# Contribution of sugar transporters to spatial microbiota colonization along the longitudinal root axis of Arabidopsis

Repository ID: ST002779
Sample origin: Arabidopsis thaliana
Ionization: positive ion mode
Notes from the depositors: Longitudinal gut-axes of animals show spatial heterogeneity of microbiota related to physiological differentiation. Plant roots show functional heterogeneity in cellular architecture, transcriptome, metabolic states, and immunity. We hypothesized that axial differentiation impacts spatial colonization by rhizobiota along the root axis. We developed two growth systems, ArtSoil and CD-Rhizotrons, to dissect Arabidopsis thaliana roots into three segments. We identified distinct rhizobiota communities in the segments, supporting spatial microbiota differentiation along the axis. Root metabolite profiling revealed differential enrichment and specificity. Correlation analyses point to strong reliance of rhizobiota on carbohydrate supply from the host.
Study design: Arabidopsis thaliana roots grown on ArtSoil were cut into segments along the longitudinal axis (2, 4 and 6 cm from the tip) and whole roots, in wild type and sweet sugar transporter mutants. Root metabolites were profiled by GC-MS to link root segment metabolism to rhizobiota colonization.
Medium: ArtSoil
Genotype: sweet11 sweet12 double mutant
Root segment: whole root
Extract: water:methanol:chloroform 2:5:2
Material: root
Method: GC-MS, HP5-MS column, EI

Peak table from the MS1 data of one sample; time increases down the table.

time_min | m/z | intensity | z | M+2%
17.05 | 137.1 | 2.3e3 | - | -
17.05 | 90.0 | 2.2e3 | - | -
17.05 | 94.0 | 2.2e3 | - | -
17.06 | 271.2 | 1.6e4 | 1 | 16
17.06 | 72.1 | 1.5e4 | - | -
17.06 | 241.1 | 1.4e4 | - | -
17.06 | 188.1 | 1.2e4 | - | -
17.06 | 355.3 | 7.4e3 | - | -
17.06 | 285.2 | 7.3e3 | 1 | -
17.06 | 223.2 | 6.1e3 | - | -
17.06 | 283.2 | 5.8e3 | 1 | -
17.06 | 115.0 | 5.8e3 | - | -
17.06 | 210.1 | 3.7e3 | - | -
17.06 | 168.1 | 3.3e3 | - | -
17.06 | 167.1 | 3.2e3 | - | -
17.06 | 163.1 | 2.4e3 | - | -
17.06 | 237.2 | 2.3e3 | - | -
17.07 | 200.1 | 2.1e3 | - | -
17.08 | 291.1 | 1.1e4 | - | -
17.08 | 292.1 | 3.8e3 | - | -
17.08 | 293.1 | 2.2e3 | - | -
17.09 | 204.1 | 1.2e4 | - | -
17.09 | 149.0 | 1.1e4 | - | -
17.09 | 308.0 | 5.7e3 | 1 | 15
17.09 | 169.0 | 5.6e3 | - | -
17.09 | 332.1 | 2.9e3 | - | -
17.09 | 398.1 | 1.9e4 | 1 | 15
17.09 | 255.1 | 1.6e4 | 1 | -
17.09 | 217.1 | 1.6e4 | - | -
17.09 | 369.1 | 1.5e4 | - | -
17.09 | 270.1 | 1.2e4 | - | -
17.09 | 345.1 | 1.0e4 | - | -
17.09 | 230.1 | 1.0e4 | - | -
17.09 | 305.1 | 9.9e3 | - | -
17.09 | 239.0 | 8.9e3 | 1 | -
17.09 | 394.1 | 7.4e3 | 1 | 26
17.09 | 370.1 | 7.4e3 | - | -
17.09 | 225.0 | 6.8e3 | - | -
17.09 | 181.0 | 6.7e3 | - | -
17.09 | 373.1 | 6.3e3 | 1 | 29
17.09 | 142.0 | 4.8e3 | - | -
17.09 | 306.1 | 4.7e3 | - | -
17.09 | 389.1 | 4.5e3 | 1 | -
17.09 | 383.1 | 4.4e3 | 1 | -
17.09 | 205.1 | 3.8e3 | - | -
17.09 | 331.1 | 3.4e3 | - | -
17.09 | 371.1 | 3.3e3 | 1 | -
17.09 | 190.0 | 3.1e3 | - | -
17.09 | 209.0 | 2.9e3 | - | -
17.09 | 333.1 | 2.8e3 | 1 | 24
17.09 | 280.1 | 2.7e3 | - | -
17.09 | 254.1 | 2.4e3 | - | -
17.09 | 267.0 | 2.2e3 | - | -
17.09 | 307.1 | 2.1e3 | - | -
17.10 | 422.1 | 1.8e4 | 1 | 23
17.10 | 587.3 | 1.4e4 | 1 | 26
17.10 | 344.2 | 1.4e4 | - | -
17.10 | 318.1 | 1.2e4 | 1 | 17
17.10 | 407.1 | 8.0e3 | 1 | 30
17.10 | 387.2 | 6.6e3 | 1 | -
17.10 | 433.2 | 6.5e3 | 1 | 24
17.10 | 497.2 | 5.8e3 | 1 | 29
17.10 | 245.1 | 5.0e3 | - | -
17.10 | 367.1 | 4.0e3 | 1 | -
17.10 | 231.1 | 3.7e3 | - | -
17.10 | 221.0 | 3.4e3 | - | -
17.10 | 469.1 | 2.6e3 | - | -
17.10 | 226.0 | 2.4e3 | - | -
17.10 | 381.1 | 2.3e3 | - | -
17.10 | 432.2 | 4.5e3 | - | -
17.12 | 158.0 | 3.5e3 | - | -
17.12 | 197.0 | 3.3e3 | - | -
17.12 | 195.0 | 3.2e3 | - | -
17.12 | 100.0 | 1.3e4 | - | -
17.12 | 218.1 | 1.0e4 | - | -
17.12 | 115.1 | 9.9e3 | - | -
17.12 | 244.1 | 9.5e3 | - | -
17.12 | 324.1 | 8.0e3 | - | -
17.12 | 210.0 | 7.8e3 | - | -
17.12 | 155.0 | 7.5e3 | - | -
17.12 | 274.1 | 7.5e3 | 1 | 23
17.12 | 297.1 | 7.3e3 | - | -
17.12 | 157.0 | 7.1e3 | - | -
17.12 | 216.1 | 5.9e3 | - | -
17.12 | 154.0 | 5.9e3 | - | -
17.12 | 426.2 | 5.7e3 | 1 | 19
17.12 | 114.0 | 4.8e3 | - | -
17.12 | 188.1 | 4.4e3 | - | -
17.12 | 139.0 | 4.3e3 | - | -
17.12 | 253.0 | 4.3e3 | - | -
17.12 | 182.1 | 3.9e3 | - | -
17.12 | 232.1 | 3.9e3 | - | -
17.12 | 141.0 | 3.4e3 | - | -
17.12 | 102.0 | 3.2e3 | - | -
17.12 | 219.1 | 3.0e3 | - | -
17.12 | 347.1 | 3.0e3 | - | -
17.12 | 298.1 | 2.8e3 | - | -
17.12 | 516.3 | 7.9e3 | 1 | 24
17.12 | 259.1 | 7.4e3 | 1 | 16
17.12 | 488.2 | 6.1e3 | 1 | 21
17.12 | 346.1 | 4.6e3 | - | -
17.12 | 258.1 | 3.3e3 | - | -
17.12 | 531.3 | 3.2e3 | - | -
17.12 | 179.0 | 3.1e3 | - | -
17.12 | 140.0 | 2.9e3 | - | -
17.12 | 252.1 | 2.9e3 | - | -
17.12 | 172.0 | 2.8e3 | - | -
17.12 | 170.0 | 2.5e3 | - | -
17.19 | 103.0 | 1.7e4 | 1 | -
17.19 | 334.1 | 1.4e4 | - | -
17.19 | 172.1 | 7.9e3 | - | -
17.19 | 395.1 | 3.1e3 | - | -
17.19 | 277.1 | 2.6e3 | - | -
17.20 | 335.1 | 6.6e3 | 1 | -
17.20 | 394.2 | 6.0e3 | - | -
17.20 | 189.0 | 4.3e3 | - | -
17.20 | 221.0 | 3.9e3 | - | -
17.20 | 364.2 | 3.7e3 | - | -
17.20 | 393.2 | 3.7e3 | - | -
17.20 | 235.1 | 3.0e3 | 1 | -
17.20 | 305.1 | 3.8e3 | - | -
17.20 | 365.1 | 3.3e3 | 1 | 28
17.20 | 173.1 | 3.1e3 | - | -
17.21 | 81.0 | 3.3e3 | - | -
17.21 | 233.1 | 2.2e3 | - | -
17.21 | 331.1 | 2.3e3 | - | -
17.23 | 226.1 | 2.1e3 | - | -
17.26 | 253.1 | 6.1e3 | 1 | -
17.29 | 341.0 | 4.0e3 | - | -
17.29 | 355.1 | 1.5e4 | 1 | 29
17.29 | 429.1 | 1.5e4 | 1 | -
17.29 | 221.1 | 1.2e4 | 1 | 15
17.29 | 281.0 | 1.1e4 | 1 | 20
17.29 | 431.1 | 4.8e3 | 1 | 14
17.29 | 295.1 | 3.2e3 | 1 | 25
17.29 | 266.9 | 2.1e3 | - | -
17.31 | 156.0 | 2.8e3 | - | -
17.31 | 116.0 | 2.6e3 | - | -
17.31 | 144.1 | 4.1e3 | - | -
17.31 | 174.0 | 3.6e3 | - | -
17.32 | 70.1 | 3.0e3 | - | -
17.32 | 152.1 | 2.6e3 | - | -
17.33 | 284.2 | 6.4e3 | - | -
17.37 | 331.1 | 4.1e3 | - | -
17.37 | 361.1 | 3.0e3 | 1 | 18
17.38 | 368.1 | 4.0e3 | 1 | 23
17.39 | 117.0 | 9.3e3 | 1 | -
17.39 | 116.0 | 5.0e3 | - | -
17.39 | 161.0 | 2.2e3 | - | -
17.42 | 71.1 | 4.4e3 | - | -
17.42 | 85.1 | 3.7e3 | - | -
17.57 | 85.0 | 3.7e3 | - | -
17.57 | 194.1 | 2.2e3 | - | -
17.58 | 98.1 | 5.3e3 | - | -
17.61 | 319.1 | 5.4e3 | 1 | -
17.62 | 205.1 | 4.9e3 | - | -
17.62 | 342.1 | 3.9e3 | 1 | -
17.62 | 253.0 | 3.2e3 | - | -
17.62 | 156.0 | 2.7e3 | - | -
17.63 | 290.1 | 1.2e4 | 1 | 13
17.65 | 131.1 | 9.7e3 | 1 | -
17.69 | 369.0 | 2.1e3 | 1 | 24
17.69 | 159.0 | 2.1e3 | - | -
17.69 | 221.0 | 6.5e3 | 1 | 21
17.69 | 295.1 | 3.4e3 | 1 | -
17.72 | 245.1 | 2.9e3 | 1 | -
17.72 | 319.1 | 2.2e3 | - | -
17.79 | 355.2 | 3.1e3 | - | -
17.80 | 204.1 | 8.2e3 | - | -
17.82 | 459.2 | 2.8e3 | 1 | -
17.82 | 217.1 | 1.8e4 | - | -
17.82 | 218.1 | 5.9e3 | - | -
17.83 | 101.0 | 2.6e3 | - | -
17.83 | 211.0 | 2.2e3 | - | -
17.83 | 449.2 | 2.1e3 | - | -
17.83 | 129.0 | 6.1e3 | - | -
17.83 | 357.1 | 6.0e3 | 1 | -
17.83 | 160.0 | 4.2e3 | - | -
17.83 | 331.1 | 2.5e3 | - | -
17.83 | 161.0 | 2.2e3 | - | -
17.83 | 219.0 | 2.2e3 | - | -
17.83 | 89.0 | 2.1e3 | - | -
17.84 | 387.1 | 1.5e4 | 1 | 26
17.84 | 247.1 | 5.4e3 | - | -
17.84 | 157.0 | 3.7e3 | - | -
17.84 | 314.1 | 3.0e3 | - | -
17.84 | 203.0 | 2.1e3 | - | -
17.90 | 219.1 | 2.8e3 | - | -
17.91 | 143.0 | 2.7e3 | - | -
17.91 | 103.0 | 6.9e3 | - | -
17.91 | 101.0 | 5.4e3 | - | -
17.91 | 231.1 | 3.1e3 | - | -
17.91 | 105.0 | 2.8e3 | - | -
17.91 | 332.1 | 2.8e3 | - | -
17.91 | 171.0 | 2.4e3 | - | -
17.91 | 341.0 | 2.4e3 | - | -
17.91 | 132.0 | 2.2e3 | - | -
17.91 | 229.0 | 2.2e3 | - | -
17.91 | 357.1 | 1.6e4 | 1 | 16
17.91 | 160.1 | 1.4e4 | - | -
17.91 | 129.0 | 1.4e4 | - | -
17.91 | 133.0 | 9.5e3 | - | -
17.91 | 157.0 | 9.1e3 | - | -
17.91 | 161.1 | 7.6e3 | - | -
17.91 | 331.1 | 6.2e3 | - | -
17.91 | 117.0 | 4.7e3 | - | -
17.91 | 130.0 | 4.7e3 | - | -
17.91 | 116.0 | 4.5e3 | - | -
17.91 | 211.0 | 4.2e3 | - | -
17.91 | 189.0 | 3.9e3 | - | -
17.91 | 89.0 | 3.6e3 | - | -
17.91 | 158.0 | 2.7e3 | - | -
17.91 | 225.0 | 2.6e3 | - | -
17.91 | 243.1 | 2.5e3 | - | -
17.91 | 305.1 | 2.5e3 | - | -
17.91 | 135.0 | 2.4e3 | - | -
17.91 | 274.1 | 2.3e3 | - | -
17.91 | 376.1 | 2.2e3 | - | -
17.92 | 131.0 | 1.2e4 | - | -
17.92 | 191.0 | 9.3e3 | 1 | -
17.92 | 314.1 | 8.6e3 | - | -
17.92 | 204.1 | 7.6e3 | - | -
17.92 | 471.2 | 6.9e3 | 1 | 24
17.92 | 186.1 | 4.6e3 | - | -
17.92 | 205.0 | 3.8e3 | - | -
17.92 | 283.0 | 3.5e3 | 1 | -
17.92 | 230.1 | 3.3e3 | - | -
17.92 | 203.1 | 3.3e3 | - | -
17.92 | 193.0 | 2.9e3 | - | -
17.92 | 407.2 | 2.6e3 | 1 | 18
17.92 | 286.0 | 2.4e3 | - | -
17.92 | 228.0 | 2.2e3 | - | -
17.92 | 100.0 | 2.2e3 | - | -
17.99 | 470.1 | 2.4e3 | 1 | -
18.01 | 285.2 | 3.1e3 | 1 | 11
18.01 | 267.1 | 2.5e3 | 1 | -
18.02 | 417.1 | 3.2e3 | - | -
18.02 | 245.0 | 3.1e3 | - | -
18.02 | 205.0 | 3.1e3 | - | -
18.04 | 315.1 | 4.4e3 | - | -
18.04 | 157.0 | 2.3e3 | - | -
18.05 | 247.1 | 3.7e3 | 1 | 21
18.05 | 299.1 | 1.3e4 | 1 | 16
18.05 | 387.1 | 1.1e4 | 1 | 23
18.05 | 357.1 | 2.8e3 | 1 | 24
18.09 | 71.1 | 4.6e3 | - | -
18.09 | 85.1 | 3.9e3 | - | -
18.17 | 217.1 | 1.6e4 | - | -
18.17 | 204.1 | 1.1e4 | - | -
18.17 | 219.1 | 3.6e3 | - | -
18.17 | 375.1 | 3.1e3 | 1 | 19
18.18 | 292.1 | 4.8e3 | 1 | 17
18.18 | 305.1 | 3.4e3 | 1 | -
18.21 | 239.1 | 5.5e3 | - | -
18.23 | 369.1 | 2.9e3 | - | -
18.24 | 355.1 | 1.9e4 | 1 | 26
18.24 | 503.2 | 9.5e3 | 1 | -
18.24 | 295.1 | 6.5e3 | 1 | 23
18.24 | 341.0 | 6.3e3 | 1 | 30
18.24 | 267.0 | 4.0e3 | - | -
18.24 | 401.0 | 2.7e3 | 1 | -
18.24 | 326.9 | 2.6e3 | 1 | -
18.24 | 415.1 | 3.6e3 | 1 | -
18.24 | 505.1 | 3.5e3 | - | -
18.24 | 433.1 | 3.4e3 | 1 | 20
18.24 | 189.0 | 2.4e3 | - | -
18.24 | 103.0 | 9.1e3 | 1 | -
18.24 | 319.1 | 5.7e3 | 1 | 18
18.24 | 262.1 | 4.6e3 | - | -
18.24 | 169.0 | 2.2e3 | - | -
18.25 | 191.0 | 1.6e4 | 1 | 15
18.25 | 331.1 | 1.1e4 | - | -
18.25 | 205.1 | 9.8e3 | - | -
18.25 | 307.1 | 6.1e3 | 1 | 20
18.25 | 259.1 | 5.9e3 | 1 | -
18.25 | 421.2 | 5.5e3 | 1 | 27
18.25 | 333.1 | 2.6e3 | 1 | -
18.25 | 97.0 | 2.2e3 | - | -
18.25 | 332.1 | 3.9e3 | - | -
18.25 | 206.1 | 2.7e3 | - | -
18.25 | 204.1 | 8.6e3 | - | -
18.25 | 305.1 | 4.1e3 | - | -
18.26 | 129.0 | 5.5e3 | - | -
18.27 | 387.1 | 3.0e3 | - | -
18.27 | 299.0 | 6.3e3 | - | -
18.27 | 315.0 | 2.1e3 | - | -
18.36 | 132.0 | 3.0e3 | - | -
18.36 | 145.0 | 2.3e3 | - | -
18.37 | 117.0 | 5.4e3 | - | -
18.37 | 369.3 | 4.5e3 | 1 | 10
18.37 | 218.1 | 4.2e3 | - | -
18.38 | 404.1 | 2.2e3 | 1 | 29
18.41 | 319.1 | 2.7e3 | - | -
18.42 | 307.1 | 2.8e3 | - | -
18.42 | 331.1 | 2.7e3 | - | -
18.42 | 262.1 | 2.3e3 | - | -
18.46 | 307.1 | 2.2e3 | - | -
18.48 | 182.1 | 2.2e3 | - | -
18.52 | 331.1 | 3.8e3 | - | -
18.52 | 197.0 | 4.5e3 | 1 | 20
18.52 | 270.0 | 2.5e3 | - | -
18.52 | 233.1 | 2.1e3 | - | -
18.52 | 271.0 | 2.3e3 | 1 | -
18.55 | 305.1 | 2.8e3 | - | -
18.55 | 299.0 | 1.8e4 | 1 | 15
18.55 | 191.1 | 9.2e3 | 1 | -
18.55 | 389.1 | 5.6e3 | 1 | 21
18.55 | 246.1 | 2.4e3 | - | -
18.55 | 343.1 | 2.4e3 | - | -
18.55 | 433.2 | 2.2e3 | 1 | 30
18.56 | 217.1 | 1.3e4 | - | -
18.56 | 387.2 | 9.8e3 | 1 | -
18.56 | 255.0 | 2.1e3 | - | -
18.56 | 332.1 | 2.1e3 | - | -
18.58 | 105.0 | 2.2e3 | - | -
18.58 | 129.0 | 4.3e3 | - | -
18.60 | 91.1 | 1.1e4 | - | -
18.60 | 117.0 | 5.6e3 | - | -
18.60 | 194.0 | 2.2e3 | - | -
18.63 | 221.0 | 5.0e3 | - | -
18.63 | 295.1 | 2.7e3 | - | -
18.65 | 204.1 | 6.4e3 | - | -
18.70 | 245.0 | 2.2e3 | - | -
18.72 | 85.1 | 2.6e3 | - | -
18.72 | 71.0 | 2.9e3 | - | -
18.77 | 117.0 | 4.5e3 | - | -
18.77 | 103.0 | 6.5e3 | - | -
18.77 | 401.1 | 3.5e3 | 1 | 28
18.77 | 430.2 | 1.3e4 | 1 | 20
18.77 | 360.1 | 1.1e4 | 1 | 20
18.77 | 205.1 | 8.0e3 | - | -
18.77 | 520.3 | 6.6e3 | 1 | 21
18.77 | 245.1 | 4.5e3 | - | -
18.77 | 206.1 | 2.1e3 | - | -
18.77 | 316.1 | 2.1e3 | - | -
18.78 | 519.2 | 3.1e3 | - | -
18.78 | 201.1 | 2.6e3 | - | -
18.78 | 592.3 | 2.2e3 | 1 | -
18.78 | 189.0 | 2.1e3 | - | -
18.92 | 131.0 | 8.2e3 | - | -
18.95 | 204.1 | 8.4e3 | - | -
18.95 | 361.1 | 4.3e3 | 1 | 15
19.01 | 204.1 | 1.8e4 | - | -
19.03 | 319.1 | 3.4e3 | - | -
19.03 | 157.0 | 3.1e3 | - | -
19.03 | 183.0 | 2.1e3 | - | -
19.04 | 273.1 | 6.4e3 | 1 | 15
19.04 | 231.1 | 2.9e3 | - | -
19.04 | 245.1 | 2.7e3 | - | -
19.04 | 130.0 | 2.6e3 | - | -
19.04 | 155.0 | 2.2e3 | - | -
19.04 | 363.2 | 5.7e3 | 1 | 22
19.04 | 383.3 | 4.3e3 | 1 | 11
19.06 | 117.0 | 7.1e3 | - | -
19.06 | 116.0 | 3.0e3 | - | -
19.06 | 161.0 | 2.4e3 | - | -
19.10 | 101.0 | 2.1e3 | - | -
19.10 | 184.0 | 2.6e3 | - | -
19.10 | 246.1 | 2.4e3 | - | -
19.10 | 169.0 | 1.4e4 | 1 | 16
19.10 | 103.0 | 1.3e4 | 1 | -
19.10 | 271.1 | 1.3e4 | 1 | 18
19.10 | 129.0 | 1.3e4 | - | -
19.10 | 243.1 | 1.2e4 | 1 | -
19.10 | 191.0 | 1.1e4 | - | -
19.10 | 200.1 | 1.1e4 | - | -
19.10 | 205.1 | 8.9e3 | - | -
19.10 | 289.1 | 7.6e3 | 1 | -
19.10 | 84.1 | 5.6e3 | - | -
19.10 | 331.1 | 5.4e3 | 1 | -
19.10 | 100.0 | 5.4e3 | - | -
19.10 | 229.1 | 4.8e3 | - | -
19.10 | 189.0 | 4.8e3 | - | -
19.10 | 156.1 | 4.5e3 | - | -
19.10 | 157.0 | 4.0e3 | - | -
19.10 | 245.1 | 3.8e3 | - | -
19.10 | 82.0 | 3.4e3 | - | -
19.10 | 155.0 | 2.9e3 | - | -
19.10 | 201.1 | 2.9e3 | - | -
19.10 | 143.0 | 2.7e3 | - | -
19.10 | 192.0 | 2.7e3 | - | -
19.10 | 231.1 | 2.4e3 | - | -
19.10 | 230.0 | 2.3e3 | - | -
19.10 | 220.0 | 2.3e3 | - | -
19.10 | 83.0 | 2.1e3 | - | -
19.10 | 233.0 | 2.1e3 | - | -
19.11 | 319.1 | 6.3e3 | 1 | 26
19.11 | 305.1 | 3.1e3 | - | -
19.11 | 110.0 | 2.5e3 | - | -
19.11 | 291.1 | 2.4e3 | 1 | -
19.11 | 274.1 | 2.4e3 | - | -
19.11 | 203.0 | 2.1e3 | - | -
19.11 | 206.1 | 2.5e3 | - | -
19.12 | 505.1 | 4.3e3 | 1 | 18
19.12 | 343.0 | 2.5e3 | - | -
19.13 | 295.1 | 1.2e4 | 1 | 19
19.13 | 503.2 | 1.2e4 | 1 | -
19.13 | 341.0 | 1.1e4 | - | -
19.13 | 267.0 | 5.6e3 | 1 | 22
19.13 | 342.0 | 4.7e3 | - | -
